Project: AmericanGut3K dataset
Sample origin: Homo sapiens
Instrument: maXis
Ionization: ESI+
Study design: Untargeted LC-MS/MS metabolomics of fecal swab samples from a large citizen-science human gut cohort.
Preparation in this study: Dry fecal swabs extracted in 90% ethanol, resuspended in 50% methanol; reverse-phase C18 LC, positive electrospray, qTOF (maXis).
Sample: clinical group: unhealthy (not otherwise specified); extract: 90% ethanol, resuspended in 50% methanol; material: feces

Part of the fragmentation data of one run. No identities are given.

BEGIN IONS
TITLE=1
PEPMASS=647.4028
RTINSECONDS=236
215.128 100
647.405 35
303.178 21
259.154 17
629.374 17
216.132 16
89.060 13
197.118 8
611.364 8
115.073 7
END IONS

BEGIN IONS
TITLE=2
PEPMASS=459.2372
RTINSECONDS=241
459.232 100
133.084 31
399.219 26
400.217 19
177.116 18
109.101 18
379.179 18
423.209 16
103.026 15
363.196 15
END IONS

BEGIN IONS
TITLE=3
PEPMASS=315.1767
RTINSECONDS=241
315.179 100
119.088 14
212.199 9
299.138 8
243.148 7
310.897 7
186.930 7
231.069 7
181.108 7
186.115 7
END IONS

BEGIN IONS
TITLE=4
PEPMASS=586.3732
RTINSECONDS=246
133.086 100
199.132 82
89.059 58
586.378 39
177.115 21
102.067 19
200.138 16
103.037 14
87.041 12
551.360 11
END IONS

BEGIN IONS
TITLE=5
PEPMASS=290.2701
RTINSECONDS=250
290.271 100
228.234 30
229.238 8
272.268 6
88.076 6
122.012 5
228.028 4
146.121 4
149.092 4
189.070 4
END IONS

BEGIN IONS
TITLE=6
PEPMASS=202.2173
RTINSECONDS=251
202.216 100
138.077 6
END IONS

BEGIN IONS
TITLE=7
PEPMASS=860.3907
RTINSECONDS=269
860.388 100
429.118 52
385.092 49
243.154 26
89.060 20
430.128 18
340.899 16
385.229 15
857.483 15
131.077 14
END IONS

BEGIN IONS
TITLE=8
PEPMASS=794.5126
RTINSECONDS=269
794.512 100
143.108 79
133.089 29
131.085 20
144.106 13
241.081 12
792.965 11
621.381 10
704.744 10
115.090 10
END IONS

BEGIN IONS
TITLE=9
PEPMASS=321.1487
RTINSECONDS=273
321.146 100
113.029 10
233.075 9
107.049 9
123.112 9
242.109 8
274.917 8
121.097 7
237.066 7
188.108 6
END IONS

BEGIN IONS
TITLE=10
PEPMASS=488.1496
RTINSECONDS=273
126.092 100
171.136 14
191.089 11
216.146 7
249.154 7
338.702 7
115.072 6
176.114 6
397.682 6
324.010 5
END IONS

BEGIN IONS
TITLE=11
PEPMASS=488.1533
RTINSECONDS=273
126.092 100
384.120 15
444.195 14
127.098 12
421.155 12
111.974 11
301.123 11
249.966 11
88.047 10
124.082 10
END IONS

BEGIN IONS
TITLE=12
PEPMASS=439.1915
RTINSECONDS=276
439.196 100
379.174 26
380.181 17
169.128 16
177.131 13
121.102 12
120.086 11
197.107 11
89.062 10
403.268 10
END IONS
